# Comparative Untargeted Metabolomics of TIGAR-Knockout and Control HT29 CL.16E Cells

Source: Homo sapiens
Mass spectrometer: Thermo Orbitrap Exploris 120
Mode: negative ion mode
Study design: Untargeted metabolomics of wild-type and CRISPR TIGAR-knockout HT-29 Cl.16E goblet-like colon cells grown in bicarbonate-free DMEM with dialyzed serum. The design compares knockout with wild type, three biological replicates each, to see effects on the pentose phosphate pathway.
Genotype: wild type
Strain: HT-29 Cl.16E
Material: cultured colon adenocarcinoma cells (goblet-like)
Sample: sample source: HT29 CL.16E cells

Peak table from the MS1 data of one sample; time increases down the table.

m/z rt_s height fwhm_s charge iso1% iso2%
609.129 338 9.8e5 3 1 27 -
684.831 338 7.5e5 2 - - -
278.950 338 5.5e6 7 - - -
259.022 338 4.2e6 3 1 11 -
184.986 338 2.5e6 2 - - -
198.918 338 2.2e6 3 - - -
171.006 338 1.9e6 2 - - -
191.020 338 1.7e6 2 - - -
356.999 338 8.2e5 3 - - -
474.812 338 7.5e5 6 - - -
606.075 338 5.8e5 2 - - -
376.926 338 5.0e5 7 - - -
174.947 338 5.1e6 1 - - -
198.983 338 1.7e6 9 - - -
631.013 338 9.4e5 2 - - -
316.869 338 9.4e5 7 - - -
435.059 338 5.0e6 3 1 10 5
272.089 338 4.2e6 4 - - -
533.036 338 1.9e6 2 - - -
339.078 338 1.6e6 3 1 16 -
254.078 338 5.7e5 4 - - -
339.086 338 5.7e5 2 - - -
164.955 339 2.4e6 3 - - -
745.980 339 1.7e6 2 1 12 -
320.056 339 8.5e5 3 - - -
843.957 339 7.9e5 1 - - -
338.080 339 5.4e5 4 - - -
319.072 339 5.0e5 4 - - -
585.077 339 4.7e5 3 - - -
671.949 339 4.8e5 4 - - -
113.024 339 1.3e6 3 - - -
790.139 339 1.0e6 2 - - -
767.962 339 5.5e5 4 - - -
807.129 340 4.3e6 2 1 21 -
338.086 340 4.0e6 4 - - -
905.106 340 3.8e6 2 1 19 8
226.049 340 2.5e6 3 1 13 -
692.162 340 2.4e6 2 1 26 -
1003.082 340 1.8e6 2 1 22 -
323.029 340 1.3e6 2 1 13 -
594.185 340 1.1e6 2 1 21 -
181.027 340 9.7e5 2 - - -
572.008 340 9.6e5 4 - - -
669.985 340 9.0e5 4 - - -
114.958 340 8.7e5 62 - - -
888.116 340 7.8e5 2 - - -
175.025 340 7.4e5 2 - - -
512.016 340 6.5e5 3 - - -
934.107 340 5.6e5 2 - - -
591.982 340 5.1e5 3 - - -
273.092 340 4.8e5 4 - - -
601.009 340 4.8e5 2 - - -
197.022 340 5.8e6 3 - - -
709.152 340 4.9e6 2 1 19 6
299.101 340 4.5e6 2 1 12 -
611.175 340 4.3e6 2 1 19 5
152.996 340 2.8e6 3 - - -
428.109 340 2.7e6 2 1 12 -
290.556 340 1.6e6 2 2 21 -
836.130 340 1.2e6 2 - - -
319.099 340 1.1e6 3 1 26 -
474.031 340 8.6e5 3 - - -
432.049 340 8.3e5 3 - - -
513.198 340 8.0e5 2 - - -
102.056 340 2.4e6 4 - - -
302.101 340 1.2e6 3 - - -
292.072 340 5.2e5 2 - - -
868.278 340 4.8e5 2 - - -
582.035 340 9.1e5 2 - - -
584.113 340 5.1e5 3 - - -
203.082 340 4.9e5 5 - - -
112.052 341 2.9e6 51 - - -
196.895 341 2.9e6 2 - - -
425.146 341 1.9e6 2 1 12 -
183.967 341 1.5e6 9 - - -
523.123 341 5.1e5 2 - - -
266.020 341 9.4e5 4 - - -
200.030 341 7.5e5 33 - - -
445.053 341 6.7e5 3 - - -
98.974 341 8.4e5 2 - - -
352.093 341 6.9e5 3 - - -
302.052 342 3.3e6 4 1 12 -
112.961 342 1.7e6 4 - - -
240.051 342 1.2e6 3 1 15 -
320.062 342 3.1e6 4 1 13 -
319.044 342 6.8e5 5 - - -
176.927 342 5.9e5 5 - - -
76.970 342 5.4e6 2 - - -
154.975 342 3.3e6 2 - - -
394.978 342 1.5e6 2 1 12 -
307.115 342 6.8e5 5 - - -
178.884 343 1.5e6 2 - - -
116.072 343 5.2e5 3 - - -
259.022 343 4.0e6 3 1 10 -
356.999 343 1.1e6 3 - - -
610.800 343 5.0e5 5 - - -
523.999 343 1.4e6 3 1 14 -
164.955 344 2.5e6 3 - - -
74.025 344 9.5e5 4 - - -
346.055 344 9.4e5 3 1 12 -
